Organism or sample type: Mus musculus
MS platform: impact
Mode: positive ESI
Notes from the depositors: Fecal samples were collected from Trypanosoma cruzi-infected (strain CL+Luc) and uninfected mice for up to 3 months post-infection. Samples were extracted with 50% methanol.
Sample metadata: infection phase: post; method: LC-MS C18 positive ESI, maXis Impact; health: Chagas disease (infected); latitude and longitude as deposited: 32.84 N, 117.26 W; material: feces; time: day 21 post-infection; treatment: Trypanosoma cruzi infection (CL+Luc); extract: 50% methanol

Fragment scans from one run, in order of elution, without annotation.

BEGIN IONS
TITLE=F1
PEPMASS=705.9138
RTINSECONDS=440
117.096 9
131.076 14
210.048 6
322.100 4
371.297 6
380.137 7
438.179 14
496.224 7
545.369 4
554.263 4
619.406 3
672.441 8
672.932 5
694.920 37
695.421 23
695.926 16
696.423 5
702.440 4
702.906 45
703.404 30
703.906 13
705.911 100
END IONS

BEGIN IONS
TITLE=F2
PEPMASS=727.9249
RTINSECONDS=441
117.097 3
131.075 3
308.080 4
366.124 6
424.163 12
482.207 9
540.246 4
545.369 2
574.392 2
574.890 3
598.293 2
603.414 3
641.422 3
716.935 33
717.437 29
717.939 14
718.437 5
724.917 36
725.420 27
725.920 12
726.425 6
727.925 100
END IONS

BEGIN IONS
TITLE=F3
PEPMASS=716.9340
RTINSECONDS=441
117.097 26
131.076 10
175.139 26
210.048 33
228.058 10
233.181 11
308.082 13
366.123 33
424.163 62
482.205 45
483.210 14
540.248 23
545.868 11
574.392 11
598.290 16
603.414 17
634.438 14
679.431 13
713.410 17
713.916 24
714.420 19
716.935 100
END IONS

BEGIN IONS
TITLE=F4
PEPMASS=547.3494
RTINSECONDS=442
86.104 2
103.047 2
104.114 6
117.097 2
131.077 2
175.138 2
184.077 13
236.080 2
294.119 2
313.201 2
341.308 2
433.248 3
487.282 14
488.282 3
511.334 3
518.349 4
523.329 4
545.337 2
545.378 3
547.349 100
END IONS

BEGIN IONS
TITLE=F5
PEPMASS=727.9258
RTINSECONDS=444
117.098 5
210.048 5
366.124 7
424.163 13
425.163 3
482.205 10
483.210 3
540.249 7
574.389 3
574.897 3
603.410 3
641.438 4
716.933 39
717.435 31
717.937 16
718.432 7
724.472 4
724.918 36
725.419 22
725.921 15
726.425 9
727.924 100
END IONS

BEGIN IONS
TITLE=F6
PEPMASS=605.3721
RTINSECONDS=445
103.083 3
131.076 15
165.096 36
166.100 4
189.117 1
283.267 2
284.275 1
337.243 4
486.261 1
540.860 2
569.359 28
569.862 20
570.365 5
570.865 3
576.873 2
602.364 2
603.388 2
605.371 100
END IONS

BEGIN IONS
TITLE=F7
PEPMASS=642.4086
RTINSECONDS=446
103.045 2
117.098 4
131.076 11
165.096 9
175.138 3
199.027 2
339.223 7
343.224 2
345.244 2
346.275 5
357.234 9
358.235 3
375.246 5
469.368 14
470.370 2
606.400 7
606.900 6
607.397 3
613.394 2
613.906 2
639.490 2
642.409 100
END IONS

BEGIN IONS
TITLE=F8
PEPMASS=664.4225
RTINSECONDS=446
81.040 1
108.090 1
117.097 5
131.076 5
157.127 1
175.139 4
233.178 1
291.224 1
345.244 1
346.273 2
447.294 1
551.307 1
609.343 1
628.415 3
628.917 2
629.415 1
635.418 2
635.917 1
660.895 1
661.459 3
662.480 1
664.422 100
END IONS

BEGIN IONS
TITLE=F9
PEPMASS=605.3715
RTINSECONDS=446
103.081 3
117.100 3
131.076 18
132.081 2
165.096 29
166.099 4
199.025 2
265.256 3
279.234 4
283.270 2
321.247 2
337.242 6
403.239 2
487.325 2
569.361 28
569.862 15
570.363 7
602.334 3
602.402 2
603.366 2
603.413 3
605.373 100
END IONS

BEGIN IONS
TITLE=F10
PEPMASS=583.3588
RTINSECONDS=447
103.082 3
109.105 2
117.097 2
123.123 2
131.076 17
137.138 2
187.152 2
189.117 2
235.210 2
261.226 4
279.236 11
297.245 2
327.183 2
433.244 2
523.344 2
547.350 27
547.850 14
548.351 6
554.345 2
580.358 2
581.337 2
583.358 100
END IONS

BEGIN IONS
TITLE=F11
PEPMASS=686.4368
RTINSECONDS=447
103.046 1
117.097 4
131.075 3
175.139 4
233.176 1
313.202 2
363.170 2
389.256 2
421.205 1
447.300 1
479.252 1
595.334 1
650.390 2
650.912 3
651.427 1
653.378 2
657.431 1
658.432 1
683.414 2
684.393 3
684.899 2
686.434 100
END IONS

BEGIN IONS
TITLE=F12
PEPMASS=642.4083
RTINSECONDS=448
99.087 1
103.045 1
108.094 1
117.097 5
131.075 3
165.097 3
175.139 4
233.179 1
339.230 1
346.274 1
357.236 2
391.200 1
449.240 1
465.373 1
469.367 5
606.397 3
606.906 1
607.398 1
613.409 3
613.911 1
614.412 1
642.408 100
END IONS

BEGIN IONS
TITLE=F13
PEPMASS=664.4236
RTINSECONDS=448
103.045 1
117.097 4
131.076 1
175.138 2
186.129 1
233.178 2
255.164 1
313.204 1
319.143 1
346.275 1
371.244 1
377.181 1
493.265 1
609.344 1
628.383 1
628.921 1
635.417 2
635.922 1
636.425 1
661.418 1
661.458 2
664.422 100
END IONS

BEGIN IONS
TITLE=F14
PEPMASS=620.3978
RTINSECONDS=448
87.048 1
99.089 1
103.045 1
103.081 1
117.096 5
131.076 2
157.129 1
175.138 3
233.183 1
289.130 1
313.200 1
371.243 1
405.213 1
521.293 1
584.385 3
584.891 2
585.384 1
591.393 2
591.890 1
592.391 1
617.409 1
620.396 100
END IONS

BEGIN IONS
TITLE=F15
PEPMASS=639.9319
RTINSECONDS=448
87.050 26
117.097 100
131.075 47
157.124 29
165.097 58
175.137 78
186.129 26
207.127 36
233.181 32
313.202 26
389.253 30
391.195 41
449.240 46
465.372 32
507.277 30
606.387 50
606.902 53
613.406 86
613.907 34
623.360 38
636.418 44
638.362 38
END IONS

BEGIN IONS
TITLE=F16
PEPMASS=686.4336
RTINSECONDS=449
103.046 1
117.096 2
131.075 3
175.139 3
255.162 2
313.204 1
331.213 2
389.255 2
447.298 1
537.296 1
538.305 1
595.334 2
650.401 3
650.906 3
653.381 1
657.426 1
657.935 2
661.376 2
683.391 1
683.897 3
684.393 2
686.435 100
END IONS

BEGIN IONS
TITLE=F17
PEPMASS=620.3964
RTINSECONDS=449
81.039 1
87.052 1
99.089 1
103.046 2
103.082 1
115.081 1
117.097 4
131.077 2
175.138 4
233.180 1
289.132 1
347.170 2
405.209 2
463.256 1
521.297 1
579.334 1
584.378 2
584.884 1
591.394 2
591.893 2
592.398 1
620.394 100
END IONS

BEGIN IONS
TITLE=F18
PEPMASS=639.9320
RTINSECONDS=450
99.087 18
103.045 21
117.096 100
131.076 38
133.094 18
157.109 17
158.080 20
165.097 44
175.138 80
233.176 26
275.108 18
333.156 30
391.201 29
449.231 25
606.391 26
613.406 49
613.914 34
623.367 34
636.422 29
636.926 31
637.423 17
638.372 20
END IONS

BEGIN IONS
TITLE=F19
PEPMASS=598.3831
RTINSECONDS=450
103.045 1
117.096 3
118.105 1
131.074 1
157.126 1
175.137 2
176.141 1
233.179 2
303.143 1
361.187 2
371.239 1
389.249 1
419.228 1
477.270 1
535.303 1
562.375 1
569.380 2
569.887 2
593.348 1
595.348 1
596.356 1
598.382 100
END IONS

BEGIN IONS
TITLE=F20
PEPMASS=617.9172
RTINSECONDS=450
87.051 24
103.047 27
117.097 100
118.099 19
131.077 31
157.126 26
175.137 52
233.177 25
313.208 20
347.170 44
389.254 19
405.212 40
463.252 17
521.294 25
579.335 31
584.379 29
584.891 26
591.395 58
591.895 30
614.398 26
614.894 23
616.356 31
END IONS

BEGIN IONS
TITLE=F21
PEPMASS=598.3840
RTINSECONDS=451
81.040 1
103.045 2
117.097 2
175.137 2
176.137 1
303.155 1
313.202 1
361.184 2
389.259 1
419.225 1
420.230 1
462.270 1
477.269 1
535.314 1
545.370 1
562.872 1
569.381 2
569.884 2
570.386 1
593.348 1
595.353 1
598.381 100
END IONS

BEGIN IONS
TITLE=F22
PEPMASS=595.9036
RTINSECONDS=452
87.051 26
99.086 37
103.045 44
117.098 100
131.077 46
157.127 26
175.138 67
303.142 26
331.216 27
361.189 28
371.241 24
419.234 27
477.268 27
535.316 26
562.368 42
562.883 30
569.382 48
569.878 28
592.384 26
593.353 55
594.287 39
594.351 45
END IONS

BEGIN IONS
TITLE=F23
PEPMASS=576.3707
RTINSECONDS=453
103.044 2
117.099 2
131.078 1
175.138 2
233.178 2
313.199 1
375.204 2
433.243 2
434.242 1
487.323 1
491.282 2
492.295 1
540.355 1
547.369 2
547.839 1
547.873 1
549.321 2
573.355 1
576.369 100
END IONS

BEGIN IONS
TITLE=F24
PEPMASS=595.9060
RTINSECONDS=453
103.046 73
108.092 37
115.081 37
117.096 100
131.074 31
175.139 60
233.180 46
303.148 34
331.218 25
361.187 25
371.242 28
462.270 25
525.339 30
535.316 30
562.374 34
569.382 80
569.883 46
592.387 50
593.354 73
594.288 28
594.346 63
END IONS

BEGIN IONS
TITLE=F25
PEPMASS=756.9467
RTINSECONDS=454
117.098 2
131.076 3
210.047 2
308.083 3
366.122 6
424.164 9
482.205 9
540.247 5
598.290 4
603.412 4
603.909 3
632.429 3
632.929 2
745.955 43
746.457 36
746.959 19
747.456 5
753.938 24
754.440 20
754.940 9
755.440 7
756.947 100
END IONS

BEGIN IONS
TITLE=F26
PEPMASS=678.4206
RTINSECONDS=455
103.081 4
117.097 5
131.077 22
209.158 2
261.224 4
279.236 11
280.239 3
385.224 2
613.403 3
623.366 2
642.408 20
642.909 12
643.412 4
649.917 3
675.379 4
675.418 5
675.903 3
676.411 2
676.460 2
676.509 2
676.885 3
678.420 100
END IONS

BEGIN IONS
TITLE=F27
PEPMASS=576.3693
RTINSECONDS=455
99.092 2
103.045 2
117.098 3
131.075 2
175.140 1
317.162 1
375.203 3
433.241 2
491.292 2
492.282 2
547.371 3
547.866 2
548.371 1
549.337 1
573.353 3
576.370 100
END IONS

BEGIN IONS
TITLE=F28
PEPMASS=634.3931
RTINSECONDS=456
103.043 1
103.081 2
117.097 3
131.077 16
132.081 1
157.125 1
175.138 2
361.185 2
371.240 1
419.225 1
572.383 1
572.705 1
594.353 2
598.297 1
598.382 18
598.886 17
599.385 7
599.888 4
631.380 3
631.873 2
632.394 2
634.393 100
END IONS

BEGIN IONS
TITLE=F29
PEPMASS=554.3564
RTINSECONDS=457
117.060 1
117.095 2
131.076 2
133.091 1
175.140 2
184.077 1
331.176 2
389.255 2
505.320 2
513.313 1
518.346 1
525.349 4
525.854 4
526.357 2
554.358 100
END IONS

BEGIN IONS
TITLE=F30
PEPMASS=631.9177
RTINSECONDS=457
103.048 11
103.081 6
117.097 13
131.076 53
132.081 9
175.140 7
189.119 7
565.322 6
569.877 7
572.380 7
592.395 13
592.877 6
598.385 100
598.884 61
599.334 6
599.385 32
599.884 7
605.402 7
605.883 6
628.408 19
628.894 10
629.408 14
END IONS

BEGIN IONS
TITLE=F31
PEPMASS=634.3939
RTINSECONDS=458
103.045 2
103.082 3
115.082 2
117.097 3
131.076 14
175.142 2
189.113 2
230.118 1
327.181 1
333.158 1
385.219 1
477.266 1
598.382 21
598.885 15
599.386 4
599.890 2
605.387 1
631.390 2
631.887 2
632.417 2
634.394 100
END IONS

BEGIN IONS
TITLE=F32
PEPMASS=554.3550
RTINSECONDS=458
87.050 1
115.082 1
117.061 1
131.074 2
175.139 2
389.247 2
447.259 2
505.298 1
525.352 4
525.855 2
526.360 2
554.356 100
END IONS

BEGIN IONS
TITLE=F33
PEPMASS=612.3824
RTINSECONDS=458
89.067 2
103.046 2
103.084 2
115.081 2
131.076 12
132.081 2
133.091 3
189.115 2
337.088 2
405.214 2
429.283 2
547.371 2
576.369 25
576.874 15
577.375 8
577.865 2
578.370 3
583.374 2
609.368 3
609.867 2
610.385 2
612.380 100
END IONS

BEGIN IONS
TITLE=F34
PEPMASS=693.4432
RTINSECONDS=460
87.050 1
99.087 1
115.083 1
117.097 5
131.078 2
133.090 1
157.109 1
157.126 1
175.138 4
186.131 2
233.178 1
313.205 1
377.182 1
493.262 1
551.302 1
609.348 1
657.424 1
664.438 1
664.944 1
667.386 1
690.445 1
693.443 100
END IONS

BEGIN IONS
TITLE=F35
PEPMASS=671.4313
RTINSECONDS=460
103.045 1
117.097 5
131.075 2
157.127 1
158.082 1
175.138 3
233.178 3
255.162 1
313.201 1
333.155 1
348.291 3
357.244 1
449.237 2
507.281 1
565.320 2
623.361 1
635.414 1
636.429 1
642.426 2
642.931 2
643.432 1
671.430 100
END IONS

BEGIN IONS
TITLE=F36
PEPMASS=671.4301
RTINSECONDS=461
99.087 1
103.046 1
108.092 1
117.097 5
131.076 1
175.137 4
233.177 2
313.203 1
333.155 1
348.290 7
349.290 1
371.243 1
389.251 2
391.195 2
447.291 1
449.234 1
507.280 2
565.313 2
623.356 2
642.429 2
642.929 1
671.429 100
END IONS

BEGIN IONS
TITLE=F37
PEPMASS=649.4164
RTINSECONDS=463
87.050 1
103.047 2
115.081 1
117.097 5
131.076 1
157.131 2
175.138 3
233.179 2
313.201 1
347.171 1
371.244 1
405.211 2
463.250 1
471.384 1
521.294 1
579.340 2
591.725 1
620.413 3
620.909 2
637.376 1
647.419 2
649.417 100
END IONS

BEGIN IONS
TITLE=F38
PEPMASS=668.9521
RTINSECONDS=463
99.086 29
103.045 35
117.098 100
157.109 23
175.138 59
233.180 29
255.162 18
313.202 19
331.218 20
333.154 44
348.291 39
389.251 23
391.197 30
449.239 20
507.276 18
565.326 28
623.358 27
642.432 20
642.925 33
665.441 59
665.944 30
666.439 18
END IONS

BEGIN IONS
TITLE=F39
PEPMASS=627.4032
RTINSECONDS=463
81.039 1
103.044 1
117.097 4
131.075 2
157.107 1
157.127 1
175.138 4
233.179 2
361.184 1
389.255 1
419.223 1
447.295 1
477.270 2
535.310 1
536.313 1
591.898 2
593.351 2
598.402 1
598.901 1
599.404 1
621.396 1
627.404 100
END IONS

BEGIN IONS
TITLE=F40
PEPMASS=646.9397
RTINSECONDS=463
87.051 25
103.045 61
117.097 100
131.076 30
157.108 23
163.102 25
175.138 69
233.178 33
331.219 28
335.260 28
389.250 35
405.209 29
463.248 29
471.386 49
521.292 22
591.724 32
620.414 43
620.912 24
621.409 22
637.380 32
643.430 41
645.386 42
END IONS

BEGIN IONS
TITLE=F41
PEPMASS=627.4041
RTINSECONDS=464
81.038 1
99.085 1
108.091 1
117.097 3
131.077 1
175.139 2
233.179 2
255.159 1
303.143 2
313.202 2
331.217 1
361.190 2
389.252 2
419.233 1
447.295 1
477.271 2
535.315 2
593.352 1
598.403 3
598.906 3
599.416 1
627.403 100
END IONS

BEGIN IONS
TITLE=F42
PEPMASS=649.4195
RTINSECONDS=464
99.089 2
103.045 1
117.097 5
157.125 1
175.139 3
313.205 2
335.256 1
347.170 2
405.216 1
447.293 1
463.262 2
471.382 3
472.384 1
521.298 2
591.728 2
620.417 2
620.916 2
621.418 2
637.374 2
646.381 1
647.426 2
649.417 100
END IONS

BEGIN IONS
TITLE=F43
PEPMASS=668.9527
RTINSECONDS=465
99.089 30
103.041 28
115.081 25
117.096 88
131.075 43
157.128 34
175.140 64
224.104 20
233.179 33
333.156 43
357.246 25
389.252 31
391.199 48
507.286 22
565.318 29
623.368 30
642.429 45
642.925 32
665.442 100
665.937 43
666.447 26
667.403 26
END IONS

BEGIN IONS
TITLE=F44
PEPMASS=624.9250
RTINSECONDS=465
99.088 13
103.045 17
108.094 14
117.096 29
131.077 33
147.070 13
157.127 14
175.139 34
335.188 13
389.254 14
419.233 19
447.296 16
477.270 28
526.261 13
535.310 18
540.015 14
593.363 13
598.399 17
621.409 32
622.031 100
622.436 16
623.372 15
END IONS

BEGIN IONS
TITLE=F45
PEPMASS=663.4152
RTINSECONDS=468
99.085 2
103.047 2
103.082 3
117.098 3
131.077 18
161.122 2
189.116 2
233.177 2
335.262 6
348.293 6
361.188 2
601.384 2
601.727 2
606.401 3
627.407 22
627.905 18
628.404 7
660.417 7
660.904 3
661.389 2
661.469 4
663.416 100
END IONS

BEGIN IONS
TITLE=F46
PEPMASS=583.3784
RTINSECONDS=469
99.086 1
115.082 1
117.062 1
117.097 4
131.076 1
133.093 1
175.140 2
233.179 1
313.204 1
331.209 1
389.220 2
447.256 1
528.023 2
528.344 1
545.375 1
547.362 1
554.376 4
554.881 2
555.379 1
563.354 2
581.380 1
583.378 100
END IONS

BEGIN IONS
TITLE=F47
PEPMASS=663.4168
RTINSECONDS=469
103.082 3
115.083 3
117.096 4
131.076 18
132.078 2
175.139 4
189.118 2
233.184 2
335.269 2
348.289 4
354.085 2
403.231 3
419.220 2
627.407 15
627.902 16
628.409 5
628.904 2
634.424 2
660.407 8
661.413 4
661.470 5
663.416 100
END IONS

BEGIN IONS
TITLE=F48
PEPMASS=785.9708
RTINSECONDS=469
117.098 7
175.139 5
366.123 8
424.163 14
482.207 10
540.249 6
598.286 6
632.434 5
632.935 4
699.481 12
699.981 7
700.483 5
774.976 56
775.478 47
775.979 25
776.478 11
782.010 4
782.518 7
782.961 19
783.462 14
783.960 11
785.967 100
END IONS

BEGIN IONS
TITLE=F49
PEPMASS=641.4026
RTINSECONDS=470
103.047 2
103.081 2
117.097 4
131.076 20
165.097 2
175.137 3
247.160 3
331.228 4
463.261 3
465.377 4
466.388 2
521.297 3
586.713 2
605.390 25
605.889 19
606.396 5
637.367 2
638.343 3
638.394 3
638.898 3
639.374 7
641.402 100
END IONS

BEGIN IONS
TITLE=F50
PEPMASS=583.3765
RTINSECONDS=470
103.084 1
117.059 2
117.098 3
131.076 2
175.135 2
233.182 1
255.157 1
313.205 1
331.175 1
389.218 2
389.258 2
429.259 1
447.263 2
505.304 2
528.004 1
528.347 1
545.361 1
554.374 6
554.873 3
563.327 1
581.344 1
583.376 100
END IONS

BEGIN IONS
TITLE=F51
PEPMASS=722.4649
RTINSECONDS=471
103.046 1
115.080 2
117.097 5
131.077 1
157.110 1
175.139 5
186.128 2
233.178 2
255.160 1
291.221 1
313.200 2
319.138 1
371.239 1
377.182 1
389.253 1
435.223 1
551.307 1
609.342 1
667.387 2
693.460 1
693.964 1
722.463 100
END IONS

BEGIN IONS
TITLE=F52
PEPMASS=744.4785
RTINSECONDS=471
87.049 1
99.089 2
117.097 5
157.109 2
157.126 2
175.137 5
186.129 3
233.178 2
255.162 1
313.206 2
331.207 1
363.165 2
389.255 2
421.206 2
447.294 1
479.247 1
537.284 2
595.333 1
653.371 2
711.418 2
715.477 1
744.477 100
END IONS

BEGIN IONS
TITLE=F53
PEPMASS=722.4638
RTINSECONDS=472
99.087 1
103.046 1
115.080 1
117.097 7
131.075 1
157.107 2
157.128 2
175.138 4
186.129 1
233.178 2
313.204 2
331.214 1
371.244 1
377.179 2
389.252 2
435.224 2
447.296 2
493.260 1
609.341 2
693.469 2
694.462 1
722.462 100
END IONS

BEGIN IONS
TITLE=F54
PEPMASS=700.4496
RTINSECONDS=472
99.085 1
103.046 2
115.080 1
117.096 7
131.075 1
157.109 2
175.138 4
186.126 1
233.179 1
313.205 1
331.212 1
333.151 1
389.255 1
391.195 1
447.294 1
505.338 1
507.277 1
565.322 1
623.365 1
671.454 1
681.409 2
700.450 100
END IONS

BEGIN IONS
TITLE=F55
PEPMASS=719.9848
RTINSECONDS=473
87.050 14
99.087 16
103.045 30
115.083 20
117.097 100
133.092 22
157.109 21
157.129 16
175.138 52
186.129 22
233.177 28
306.282 29
313.202 13
319.138 21
377.179 14
389.254 13
435.222 21
551.308 16
609.344 19
667.385 25
693.462 16
716.484 35
END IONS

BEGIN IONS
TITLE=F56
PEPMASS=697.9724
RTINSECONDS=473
99.087 35
103.045 39
108.092 27
115.083 22
117.098 100
147.071 20
157.109 30
157.127 34
175.139 67
233.176 34
333.154 17
389.250 22
391.195 29
449.237 19
507.279 17
565.319 24
623.357 29
671.449 17
671.942 22
681.412 22
694.453 32
694.960 18
END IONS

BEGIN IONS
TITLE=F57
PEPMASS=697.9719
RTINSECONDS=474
103.045 19
117.097 100
131.076 26
157.112 16
157.124 20
175.138 56
186.130 20
233.179 44
333.154 16
367.196 27
389.253 28
391.198 24
449.234 18
505.339 16
507.282 25
565.319 21
623.361 24
671.445 20
671.948 27
681.399 27
694.462 37
694.963 21
END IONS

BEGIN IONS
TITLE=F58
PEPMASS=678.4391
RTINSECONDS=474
87.051 3
99.088 2
103.048 1
108.092 2
117.097 5
157.109 2
157.129 1
175.138 4
186.127 2
233.181 2
289.130 1
313.205 2
371.246 1
389.255 2
405.210 2
521.295 1
621.422 1
637.384 2
642.934 1
649.435 1
649.929 1
678.437 100
END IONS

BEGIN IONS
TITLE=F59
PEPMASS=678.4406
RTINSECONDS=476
103.046 2
115.080 1
117.097 3
131.075 1
157.108 2
157.130 1
175.139 5
233.179 2
331.211 1
347.177 2
367.196 3
389.253 2
405.212 2
463.256 1
505.336 1
521.297 2
579.331 2
637.382 3
649.426 1
649.944 2
676.396 1
678.436 100
END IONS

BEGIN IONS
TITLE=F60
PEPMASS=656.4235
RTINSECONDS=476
103.045 2
117.097 5
131.078 1
157.127 1
175.138 3
186.129 1
233.177 2
255.159 1
313.206 1
361.191 1
419.232 3
447.295 1
477.270 2
535.311 2
593.350 1
596.062 2
596.391 2
627.423 1
627.927 2
651.393 2
653.390 1
656.423 100
END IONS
